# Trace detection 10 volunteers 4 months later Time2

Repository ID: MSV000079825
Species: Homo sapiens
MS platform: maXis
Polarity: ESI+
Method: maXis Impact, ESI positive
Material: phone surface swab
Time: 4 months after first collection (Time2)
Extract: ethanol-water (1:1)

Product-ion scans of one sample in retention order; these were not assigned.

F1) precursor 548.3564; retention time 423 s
97.073 41
124.085 40
287.164 44
347.226 41
401.911 47
519.139 48
545.358 96
545.401 79
546.395 101
548.354 999

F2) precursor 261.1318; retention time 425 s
82.026 93
131.003 139
135.003 100
181.001 83
203.145 93
243.214 165
253.944 118
255.112 100
259.124 123
261.131 999

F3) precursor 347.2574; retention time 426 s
89.058 197
95.086 232
165.081 209
201.148 174
255.300 236
286.181 217
309.242 201
314.172 263
329.231 236
347.257 999

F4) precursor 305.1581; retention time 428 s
121.097 98
159.115 123
222.100 92
233.030 98
257.227 81
263.160 67
274.149 117
283.159 100
302.905 48
305.159 999

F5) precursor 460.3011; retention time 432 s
121.099 73
149.139 83
153.093 128
157.111 78
161.140 79
216.148 78
340.333 74
415.323 101
458.352 82
460.299 999

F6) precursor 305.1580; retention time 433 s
105.075 103
109.099 103
205.164 112
222.892 67
224.896 101
261.216 62
263.185 105
289.144 90
303.161 64
305.158 999

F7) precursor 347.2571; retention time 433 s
77.018 642
95.084 870
181.164 828
201.145 999
239.235 856
299.183 585
304.250 571
305.162 914
313.170 771
327.208 714

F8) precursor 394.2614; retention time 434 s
107.084 53
177.114 42
199.126 48
224.115 58
249.130 49
299.190 43
351.691 45
353.265 77
392.247 50
394.261 999

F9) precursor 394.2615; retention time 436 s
81.064 104
87.044 95
123.937 100
147.117 126
296.178 136
307.236 98
324.191 107
353.279 107
363.257 98
394.261 999

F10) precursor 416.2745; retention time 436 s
123.116 108
133.088 127
141.054 123
199.028 116
224.133 112
259.120 110
323.189 123
332.188 139
414.278 118
416.276 999

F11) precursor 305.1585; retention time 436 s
136.827 13
179.145 72
223.133 134
243.207 117
257.215 125
305.157 999

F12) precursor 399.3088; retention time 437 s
109.106 138
123.123 275
229.115 113
240.103 121
245.148 117
268.087 121
288.198 117
351.075 117
397.271 178
399.309 999

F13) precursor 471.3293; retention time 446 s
161.133 74
167.075 56
220.235 58
301.083 53
360.357 57
446.245 54
460.270 54
469.319 64
469.357 59
471.329 999

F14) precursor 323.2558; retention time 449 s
95.084 364
136.016 520
153.095 493
160.111 371
175.153 439
193.156 358
223.204 412
281.249 466
307.299 405
323.255 999

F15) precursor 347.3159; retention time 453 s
89.062 738
97.101 251
151.097 999
203.188 280
239.121 280
240.993 330
285.276 276
288.201 300
345.249 261
347.320 822

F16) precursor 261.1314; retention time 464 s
97.362 77
144.237 100
222.654 117
261.132 999

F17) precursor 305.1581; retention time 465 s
90.980 83
107.070 60
107.090 78
285.222 74
289.117 74
289.153 60
305.158 999

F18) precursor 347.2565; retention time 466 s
85.063 128
111.077 160
193.879 68
230.168 175
287.073 125
305.147 95
343.402 73
345.145 125
345.285 73
347.258 999

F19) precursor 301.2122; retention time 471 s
95.084 123
99.113 126
202.018 119
217.849 128
233.066 135
239.225 126
241.241 221
257.166 112
258.252 273
301.210 999

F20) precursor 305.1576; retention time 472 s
110.884 83
213.046 20
287.117 64
303.144 47
305.156 999

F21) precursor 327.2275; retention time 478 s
108.091 84
115.111 108
122.109 93
164.147 131
167.143 109
247.230 90
295.155 106
296.123 91
311.298 86
327.225 999

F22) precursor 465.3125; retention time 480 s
83.085 55
177.112 50
406.323 54
424.294 49
462.325 57
463.203 71
463.346 62
463.379 61
463.773 50
465.309 999

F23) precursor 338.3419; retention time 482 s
85.102 198
95.082 222
97.102 259
112.084 218
126.133 228
291.281 164
311.890 194
321.320 201
322.328 303
338.342 999

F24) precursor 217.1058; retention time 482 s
160.116 173
217.103 999

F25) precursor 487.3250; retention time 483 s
111.117 67
125.098 70
357.266 69
371.182 69
442.327 67
449.341 72
453.807 73
485.352 190
485.382 763
487.325 999

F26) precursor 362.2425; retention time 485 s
226.969 130
239.977 101
251.123 123
265.198 90
268.277 101
298.161 134
342.304 97
346.255 99
360.335 95
362.240 999

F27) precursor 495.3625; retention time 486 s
163.109 100
226.944 109
313.209 114
325.202 100
371.262 119
379.271 102
381.276 103
493.220 109
493.341 210
495.360 999

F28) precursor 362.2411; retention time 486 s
99.117 104
107.084 86
158.964 154
226.947 116
247.149 81
252.272 63
294.939 65
347.181 65
360.308 74
362.244 999

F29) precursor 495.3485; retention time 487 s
147.093 484
226.950 646
247.249 469
339.283 476
339.335 507
381.276 584
461.183 461
492.853 500
493.326 669
493.354 999

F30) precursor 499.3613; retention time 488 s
80.948 102
127.042 102
158.961 134
226.952 154
381.277 137
495.840 120
496.343 214
496.373 108
497.349 255
499.359 999

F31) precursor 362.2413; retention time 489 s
90.977 69
97.062 54
99.117 62
149.022 125
158.963 98
190.112 62
226.955 226
292.913 72
303.914 55
362.241 999

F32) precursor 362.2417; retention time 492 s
90.977 102
149.025 283
158.962 187
163.076 108
226.955 330
247.127 149
268.271 145
346.207 111
360.336 142
362.243 999

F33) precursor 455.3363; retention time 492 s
109.068 210
109.104 187
185.131 174
202.123 174
373.237 204
385.185 155
433.702 184
453.339 782
453.403 174
455.336 999

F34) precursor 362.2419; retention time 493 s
90.976 192
149.021 86
158.966 183
226.953 199
268.263 77
294.947 78
343.262 78
347.238 97
360.407 86
362.241 999

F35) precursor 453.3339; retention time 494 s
177.086 120
213.157 120
258.839 118
327.219 165
381.301 141
385.219 132
451.234 125
451.715 122
451.814 167
453.334 999

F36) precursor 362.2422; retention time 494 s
90.973 119
149.026 94
158.965 150
226.953 100
247.127 65
251.129 61
292.266 61
342.304 79
360.320 145
362.241 999

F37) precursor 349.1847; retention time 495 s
96.919 95
273.040 90
279.267 76
304.261 116
318.327 84
321.318 90
322.320 111
344.019 107
347.244 124
349.186 999

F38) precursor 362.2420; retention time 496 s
90.975 83
97.101 77
149.025 85
158.966 166
226.949 310
228.955 77
320.257 80
345.248 88
360.325 152
362.244 999

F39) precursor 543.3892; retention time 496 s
93.072 117
126.129 98
187.100 97
406.331 107
482.293 102
497.381 102
512.657 115
541.322 93
541.383 102
543.388 999

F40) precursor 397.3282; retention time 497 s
104.996 82
149.095 108
175.010 87
177.126 84
316.305 88
329.241 81
355.267 93
367.811 75
377.222 96
397.327 999

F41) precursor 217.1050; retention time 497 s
80.948 78
90.982 100
145.098 90
164.155 118
217.104 999

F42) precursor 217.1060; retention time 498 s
80.950 140
80.964 49
90.976 120
132.153 95
148.933 95
157.952 47
158.962 115
217.105 999

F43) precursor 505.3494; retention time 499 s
173.099 118
173.159 105
311.299 100
365.213 130
461.347 100
489.255 109
502.349 131
503.372 126
503.831 115
505.347 999

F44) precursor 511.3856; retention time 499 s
85.096 622
109.102 570
163.144 613
192.186 683
229.190 543
256.914 500
351.328 631
439.347 579
494.401 500
509.396 999

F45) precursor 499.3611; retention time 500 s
158.965 360
173.153 110
190.144 102
226.951 348
227.957 102
425.283 102
459.320 254
497.246 126
497.367 201
499.361 999

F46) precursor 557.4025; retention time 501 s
175.113 86
216.919 72
218.923 78
279.051 65
301.200 67
524.349 101
537.339 79
542.454 81
555.410 131
557.402 999

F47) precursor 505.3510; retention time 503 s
117.092 108
149.139 77
364.331 92
415.214 78
461.363 83
502.358 168
502.834 110
502.851 81
503.666 104
505.351 999

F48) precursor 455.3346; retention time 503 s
121.099 120
168.069 136
247.139 148
320.863 120
343.110 134
354.221 124
371.166 122
385.270 127
410.370 124
455.332 999

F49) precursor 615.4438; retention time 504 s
237.069 127
244.179 145
252.875 134
359.247 130
427.352 147
548.397 138
584.356 143
585.116 154
592.059 138
615.438 999

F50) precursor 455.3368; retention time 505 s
150.132 251
258.191 229
320.873 183
325.223 236
413.265 190
423.278 244
435.110 236
436.402 200
453.324 175
455.336 999

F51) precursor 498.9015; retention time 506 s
90.976 438
158.965 643
226.950 999
384.282 345
388.331 397
430.912 333
454.336 351
496.365 514
497.359 596
497.379 368

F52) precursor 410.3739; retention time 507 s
119.086 139
179.142 119
223.207 130
348.319 150
350.344 135
351.336 135
368.366 117
376.326 182
408.331 156
410.375 999

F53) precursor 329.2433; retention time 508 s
113.132 214
128.108 290
192.993 245
269.277 209
282.272 275
286.280 235
289.149 642
290.191 331
314.221 270
329.246 999

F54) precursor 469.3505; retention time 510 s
226.950 110
254.283 89
291.158 91
399.294 95
401.249 96
410.378 95
427.305 109
467.355 142
467.386 151
469.350 999

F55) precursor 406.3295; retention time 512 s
174.022 86
179.107 78
249.159 81
271.765 77
275.158 92
360.316 135
361.320 87
362.325 91
365.130 75
406.328 999

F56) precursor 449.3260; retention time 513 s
229.031 482
242.925 419
336.832 473
381.302 401
409.315 392
411.258 455
446.763 490
447.315 731
447.342 437
449.326 999

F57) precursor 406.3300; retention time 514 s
135.005 78
150.125 101
253.059 62
281.176 69
347.215 92
360.327 201
374.302 62
394.853 86
404.321 72
406.329 999

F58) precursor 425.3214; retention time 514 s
96.922 158
97.068 190
125.134 145
163.109 142
199.134 140
227.179 153
385.305 185
410.342 153
423.266 145
425.325 999

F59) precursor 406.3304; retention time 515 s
250.177 87
256.793 67
307.222 94
339.100 73
339.166 88
360.324 116
361.327 161
404.254 75
404.337 90
406.328 999

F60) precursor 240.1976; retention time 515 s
110.110 74
125.098 179
152.112 122
165.151 47
177.107 159
181.159 138
210.068 203
218.970 30
222.191 209
240.199 999

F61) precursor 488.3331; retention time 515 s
158.967 84
210.183 109
216.925 103
216.954 87
218.919 117
235.130 138
379.227 113
413.298 95
485.367 89
488.331 999

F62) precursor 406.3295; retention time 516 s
220.172 122
232.884 86
266.174 144
268.967 106
293.237 91
337.084 93
348.269 102
360.324 287
361.324 93
406.333 999

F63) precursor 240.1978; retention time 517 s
81.999 198
107.099 165
125.096 55
125.134 180
133.088 250
181.164 95
185.221 162
219.149 151
240.195 999

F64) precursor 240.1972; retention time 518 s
97.099 125
149.130 177
152.107 130
163.154 128
195.111 64
198.116 143
200.116 101
201.091 133
237.140 71
240.196 999

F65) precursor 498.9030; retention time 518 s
121.101 230
218.160 230
226.953 999
294.939 242
361.230 251
362.923 238
371.147 217
427.354 268
455.338 213
469.341 318

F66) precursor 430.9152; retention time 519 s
90.978 239
157.085 230
158.965 400
183.114 230
226.952 999
260.895 235
309.084 263
347.192 291
393.305 226
397.752 214

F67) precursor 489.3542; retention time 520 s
111.047 114
129.991 93
193.128 122
216.926 96
233.116 682
352.902 122
453.408 94
471.281 99
487.355 130
489.353 999

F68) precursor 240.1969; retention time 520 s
89.057 201
107.090 178
133.088 208
153.164 178
157.123 235
171.083 154
181.161 148
181.182 154
222.185 198
240.197 999

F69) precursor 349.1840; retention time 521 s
135.123 58
177.163 94
238.251 80
251.230 60
288.772 78
303.293 50
317.322 78
324.334 86
347.303 91
349.184 999

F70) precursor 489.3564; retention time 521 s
124.114 191
177.163 185
189.007 155
233.116 622
234.129 227
402.266 182
485.867 182
487.368 356
487.496 185
489.356 999

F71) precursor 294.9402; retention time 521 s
90.978 552
107.969 37
158.963 999
195.105 380
196.205 331
214.219 227
226.959 987
227.945 294

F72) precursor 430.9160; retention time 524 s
90.976 387
149.098 192
158.963 531
177.086 221
226.954 999
250.876 181
296.942 203
365.232 192
429.248 181
429.340 210

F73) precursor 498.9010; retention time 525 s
90.977 204
158.967 482
200.195 219
226.952 999
294.932 181
331.263 207
357.315 204
430.922 328
459.338 204
497.359 411

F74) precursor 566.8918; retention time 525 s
158.966 456
226.950 999
284.295 276
362.928 340
427.330 280
430.919 577
531.878 280
564.468 340
565.365 474
565.380 400

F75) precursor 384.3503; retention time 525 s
93.072 318
97.099 306
100.083 347
107.086 294
111.119 300
139.148 329
321.311 560
338.340 953
339.343 999
350.300 358

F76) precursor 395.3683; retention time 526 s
117.075 148
119.084 144
131.083 203
145.102 190
147.115 195
159.116 173
173.129 212
393.214 273
393.296 226
395.366 999

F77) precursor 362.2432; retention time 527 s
90.977 116
149.021 55
158.964 139
226.953 327
234.064 59
278.825 59
349.310 52
360.150 56
360.325 542
362.243 999

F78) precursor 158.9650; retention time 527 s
90.977 999
90.999 184
91.069 39
91.981 214
135.979 144
158.964 129

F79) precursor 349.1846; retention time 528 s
111.117 93
128.103 92
142.184 95
165.095 62
166.946 78
179.049 68
233.230 42
315.312 57
347.204 54
349.184 999

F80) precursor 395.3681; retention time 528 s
93.070 228
124.125 241
134.103 293
145.105 426
149.135 238
158.967 303
161.133 312
393.215 758
393.300 403
395.369 999

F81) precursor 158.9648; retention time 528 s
90.978 999
91.048 46
135.985 143
158.965 159

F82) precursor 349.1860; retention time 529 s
82.074 46
105.952 61
111.115 53
121.108 56
140.962 46
169.147 36
224.049 63
307.257 41
347.201 23
349.185 999

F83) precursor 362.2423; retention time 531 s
90.978 165
97.942 77
158.964 157
226.950 423
230.062 84
232.056 53
237.990 48
240.054 49
360.322 174
362.242 999

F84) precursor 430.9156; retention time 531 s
158.966 411
226.951 999
237.257 164
259.245 166
294.940 260
361.129 157
362.932 287
371.293 149
428.742 176
429.320 154

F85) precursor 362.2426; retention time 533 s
90.974 128
158.961 178
206.066 69
226.951 359
227.956 60
240.045 67
292.929 70
321.048 62
360.322 172
362.240 999

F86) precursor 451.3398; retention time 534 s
91.975 282
115.091 356
141.099 223
176.940 302
226.954 208
337.113 232
381.312 277
405.293 326
449.188 252
451.337 999

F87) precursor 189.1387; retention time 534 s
106.904 135
147.935 100
149.116 299
149.928 116
151.060 107
183.976 98
189.139 999

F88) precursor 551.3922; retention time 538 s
142.940 347
270.277 85
507.991 100
511.275 204
512.257 85
530.630 93
548.393 114
549.364 86
549.411 101
551.394 999

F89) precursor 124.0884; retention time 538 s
82.028 117
103.977 94
105.956 311
121.962 124
122.098 124
124.087 999

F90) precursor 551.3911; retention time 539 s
90.982 79
142.939 240
298.346 112
313.288 84
389.815 101
506.404 85
511.270 115
516.861 76
543.623 82
551.392 999

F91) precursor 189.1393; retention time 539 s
80.950 138
106.903 116
146.948 16
147.927 127
148.940 141
149.121 135
161.120 179
185.180 41
189.140 999

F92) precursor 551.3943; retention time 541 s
142.939 420
226.948 214
270.281 221
442.311 257
481.263 311
511.288 311
528.280 214
549.386 217
549.423 264
551.391 999

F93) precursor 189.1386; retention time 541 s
106.907 115
147.927 92
149.133 163
150.899 60
163.122 137
165.945 115
174.122 126
189.140 999

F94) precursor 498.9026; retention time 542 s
90.979 252
90.993 154
158.965 547
226.953 999
228.953 154
362.930 242
363.941 166
441.296 182
496.809 161
496.836 151

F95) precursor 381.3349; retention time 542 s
106.039 701
107.970 766
203.134 714
226.044 506
226.950 830
243.959 753
315.220 740
338.346 999
365.206 649
379.371 649

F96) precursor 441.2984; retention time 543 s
129.984 121
208.174 99
226.963 95
237.971 102
306.914 117
315.152 104
315.227 113
438.501 102
439.402 128
441.294 999

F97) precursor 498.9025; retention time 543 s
90.975 179
120.968 194
149.018 232
158.963 935
226.952 999
227.952 190
233.078 239
362.928 235
429.292 228
430.909 258

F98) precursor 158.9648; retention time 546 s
90.976 999
103.950 91

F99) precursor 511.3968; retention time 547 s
90.977 77
106.950 92
142.938 115
203.111 119
230.926 92
244.216 80
376.828 95
441.295 210
443.309 88
511.397 999

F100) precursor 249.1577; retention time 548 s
136.111 801
189.133 569
249.158 999

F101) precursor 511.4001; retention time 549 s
95.088 76
142.939 145
354.319 78
427.807 74
430.929 83
441.297 86
442.309 67
508.493 65
509.357 123
511.399 999

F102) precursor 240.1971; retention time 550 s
90.976 103
125.096 142
133.976 112
174.024 144
181.161 177
182.156 163
222.200 79
240.195 999

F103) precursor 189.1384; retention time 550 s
128.967 110
147.926 127
147.953 137
149.125 117
149.933 150
150.130 184
160.111 95
177.940 112
189.138 999

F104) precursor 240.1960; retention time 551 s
125.094 114
129.053 181
130.127 121
137.132 109
154.166 121
158.972 169
181.157 276
212.109 106
226.041 102
240.198 999

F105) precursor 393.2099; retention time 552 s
90.978 168
147.997 137
216.933 128
226.945 135
325.227 116
391.168 94
391.215 130
391.333 109
391.376 104
393.210 999

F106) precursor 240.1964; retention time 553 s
86.098 100
90.980 96
97.101 86
152.110 64
158.962 81
181.156 200
223.124 62
240.196 999

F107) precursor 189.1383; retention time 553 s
134.096 142
134.841 175
147.961 146
149.064 165
149.933 189
160.108 46
165.943 112
189.138 999

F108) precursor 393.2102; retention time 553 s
86.000 140
197.985 163
216.925 147
247.240 179
320.286 153
322.141 121
327.928 169
348.280 185
350.371 118
393.212 999

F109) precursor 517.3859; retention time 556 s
136.111 199
226.957 266
233.117 999
234.116 212
235.131 212
380.830 193
515.361 249
515.397 342
515.844 199
517.380 806

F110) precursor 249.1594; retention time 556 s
136.074 200
208.128 234
237.030 200
249.160 999

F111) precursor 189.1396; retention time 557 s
119.978 77
120.986 101
134.098 44
147.929 80
149.122 204
151.049 60
159.090 67
167.947 80
189.138 999

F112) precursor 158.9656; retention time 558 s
90.977 999
91.982 101
158.964 204

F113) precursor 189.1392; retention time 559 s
108.908 187
129.993 217
147.932 259
147.948 105
149.119 156
174.114 135
189.140 999

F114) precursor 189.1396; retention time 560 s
132.960 108
147.931 94
149.117 195
150.125 136
174.119 174
183.966 84
189.138 999

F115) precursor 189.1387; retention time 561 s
107.963 108
134.096 132
149.123 223
150.123 117
189.139 999

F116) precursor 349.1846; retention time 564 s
97.115 48
123.111 23
252.234 42
305.254 43
306.922 43
321.311 79
347.177 48
349.186 999

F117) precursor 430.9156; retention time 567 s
90.977 413
158.963 386
158.990 133
164.150 133
226.954 999
227.954 120
294.931 242
316.203 120
362.926 235
429.319 115

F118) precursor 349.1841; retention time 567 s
109.095 51
125.140 48
156.179 50
240.230 43
240.900 43
293.213 51
304.270 47
307.252 52
321.319 71
349.185 999
